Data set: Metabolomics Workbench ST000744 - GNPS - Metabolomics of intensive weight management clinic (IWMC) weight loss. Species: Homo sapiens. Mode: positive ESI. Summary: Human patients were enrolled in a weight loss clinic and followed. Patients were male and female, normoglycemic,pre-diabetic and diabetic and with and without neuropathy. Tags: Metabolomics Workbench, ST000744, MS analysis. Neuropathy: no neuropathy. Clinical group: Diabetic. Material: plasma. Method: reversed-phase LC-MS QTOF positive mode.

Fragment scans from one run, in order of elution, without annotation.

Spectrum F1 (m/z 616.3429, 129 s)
{"mz": [557.163, 498.151, 616.341, 86.072],
 "intensity": [100, 15, 15, 4]}

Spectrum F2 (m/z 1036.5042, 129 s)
{"mz": [531.273, 1036.510, 548.299, 397.202, 119.086, 411.180],
 "intensity": [100, 50, 49, 6, 3, 3]}

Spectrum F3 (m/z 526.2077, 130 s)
{"mz": [509.184, 453.127, 526.208, 184.073, 327.202, 509.402, 223.051, 185.076, 397.065, 133.087],
 "intensity": [100, 14, 12, 11, 10, 6, 4, 4, 4, 3]}

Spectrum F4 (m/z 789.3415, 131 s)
{"mz": [511.197, 789.348, 301.140, 455.136],
 "intensity": [100, 83, 14, 13]}

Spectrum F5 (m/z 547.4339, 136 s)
{"mz": [488.279, 547.429, 342.307, 487.299, 146.981, 487.274, 529.424, 104.107, 59.063, 341.308],
 "intensity": [100, 68, 16, 12, 12, 10, 9, 5, 5, 4]}

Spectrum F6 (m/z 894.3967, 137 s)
{"mz": [894.395, 638.156, 656.165, 594.168, 616.174, 521.141],
 "intensity": [100, 65, 10, 9, 4, 3]}

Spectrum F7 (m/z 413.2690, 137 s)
{"mz": [413.266, 295.192, 378.348, 353.239, 301.140, 354.235, 353.150, 395.355, 59.063, 372.219, 355.215, 133.062, 377.300, 377.332],
 "intensity": [100, 22, 6, 5, 5, 5, 4, 4, 3, 3, 2, 2, 2, 2]}

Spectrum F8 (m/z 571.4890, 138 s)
{"mz": [281.242, 317.272, 299.255, 553.457, 453.187, 511.325, 554.430, 263.232, 553.414, 535.460, 59.063, 554.215, 554.484, 536.414],
 "intensity": [100, 46, 43, 32, 29, 23, 19, 16, 15, 13, 11, 11, 11, 11]}

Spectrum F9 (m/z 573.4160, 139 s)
{"mz": [453.186, 555.441, 513.317, 555.462, 459.356, 317.178, 519.405, 173.137, 537.418, 519.437, 514.290, 143.090, 541.364, 513.219],
 "intensity": [100, 76, 51, 37, 24, 18, 15, 13, 13, 13, 13, 12, 10, 10]}

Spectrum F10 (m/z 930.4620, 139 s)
{"mz": [616.172, 674.227, 930.470],
 "intensity": [100, 32, 22]}

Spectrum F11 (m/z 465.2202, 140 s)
{"mz": [235.147, 331.144, 465.226, 220.123, 237.165, 430.341, 223.150, 448.348, 301.139, 405.234, 402.338, 405.165, 251.143, 59.064],
 "intensity": [100, 99, 48, 30, 26, 24, 19, 16, 12, 11, 10, 9, 8, 7]}

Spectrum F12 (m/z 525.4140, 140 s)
{"mz": [184.073, 507.361, 185.076, 104.108, 342.308, 105.111, 523.698, 125.000, 86.097, 448.290],
 "intensity": [100, 67, 29, 21, 7, 6, 6, 5, 4, 3]}

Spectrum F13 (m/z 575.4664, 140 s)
{"mz": [575.464, 557.453, 280.161, 279.159, 149.023, 205.085, 206.090, 150.026, 539.439, 279.232, 546.344, 403.352, 389.343, 461.364],
 "intensity": [100, 27, 27, 27, 21, 15, 9, 8, 7, 7, 4, 4, 4, 3]}

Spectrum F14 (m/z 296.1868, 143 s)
{"mz": [149.023, 279.158, 205.087, 121.029],
 "intensity": [100, 22, 20, 4]}

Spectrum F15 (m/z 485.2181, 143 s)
{"mz": [485.220, 429.165, 305.234, 365.264, 223.053, 365.295, 425.343, 271.209, 321.217, 450.354, 468.376, 327.233, 241.057, 241.195],
 "intensity": [100, 21, 17, 12, 11, 7, 5, 3, 3, 3, 3, 3, 3, 3]}

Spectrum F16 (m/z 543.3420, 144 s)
{"mz": [543.342, 506.355, 104.109, 513.806, 329.208, 330.216, 490.416, 328.202, 319.220, 525.469, 472.415, 321.250, 459.220, 59.064],
 "intensity": [100, 8, 4, 3, 2, 2, 2, 2, 2, 2, 2, 2, 2, 1]}

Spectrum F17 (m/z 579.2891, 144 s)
{"mz": [301.141, 579.289, 561.483],
 "intensity": [100, 30, 14]}

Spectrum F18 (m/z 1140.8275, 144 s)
{"mz": [546.351, 1140.836, 487.278],
 "intensity": [100, 90, 5]}

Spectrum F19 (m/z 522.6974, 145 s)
{"mz": [184.071, 350.313, 505.427, 504.395, 504.419, 468.374, 505.396, 469.402, 504.365, 403.200, 505.352, 504.353, 481.309, 462.265],
 "intensity": [100, 65, 55, 48, 46, 45, 44, 36, 35, 31, 23, 23, 23, 22]}

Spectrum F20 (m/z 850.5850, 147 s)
{"mz": [850.586, 546.351, 465.233, 487.274, 568.335],
 "intensity": [100, 44, 10, 6, 4]}

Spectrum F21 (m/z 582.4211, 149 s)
{"mz": [524.369, 582.422, 300.289, 184.074, 506.362],
 "intensity": [100, 19, 11, 8, 6]}

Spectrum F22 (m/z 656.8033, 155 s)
{"mz": [639.309, 637.304, 583.246, 656.807, 581.239, 640.311, 654.324, 582.246, 527.182, 584.249, 525.175, 526.185, 616.169],
 "intensity": [100, 75, 35, 28, 25, 19, 11, 9, 7, 6, 6, 4, 4]}

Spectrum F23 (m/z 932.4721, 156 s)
{"mz": [637.303, 654.329, 932.480, 581.238],
 "intensity": [100, 65, 21, 9]}

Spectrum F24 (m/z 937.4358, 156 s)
{"mz": [937.436, 659.286, 301.141],
 "intensity": [100, 90, 37]}

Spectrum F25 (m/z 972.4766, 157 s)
{"mz": [637.303, 654.330, 972.477, 581.241, 638.307],
 "intensity": [100, 35, 34, 13, 10]}

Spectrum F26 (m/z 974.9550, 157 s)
{"mz": [637.302, 974.955, 659.285, 654.330, 638.305, 581.243, 660.287, 639.308, 966.446],
 "intensity": [100, 88, 69, 20, 13, 11, 6, 4, 4]}

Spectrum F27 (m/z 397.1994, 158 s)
{"mz": [397.202, 119.087, 263.123, 133.063, 379.373, 207.098, 107.085, 337.287, 91.056, 129.054, 81.041, 135.076, 119.030, 181.099],
 "intensity": [100, 65, 32, 12, 7, 7, 5, 5, 4, 3, 3, 3, 3, 3]}

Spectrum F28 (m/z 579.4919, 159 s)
{"mz": [301.140, 579.495, 561.474, 561.501, 543.466, 525.463, 570.914, 544.480, 301.074],
 "intensity": [100, 97, 22, 13, 6, 6, 4, 3, 3]}

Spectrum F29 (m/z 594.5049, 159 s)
{"mz": [559.465, 577.477, 576.468, 541.451, 279.228, 391.355, 523.452, 541.474, 558.469],
 "intensity": [100, 48, 11, 8, 6, 5, 4, 4, 3]}

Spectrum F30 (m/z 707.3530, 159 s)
{"mz": [707.357, 71.062, 637.313, 656.772, 671.384, 659.273, 654.327, 184.076, 647.176, 429.246, 353.251, 677.261, 671.407, 647.318],
 "intensity": [100, 17, 6, 4, 4, 2, 1, 1, 1, 1, 1, 1, 1, 1]}
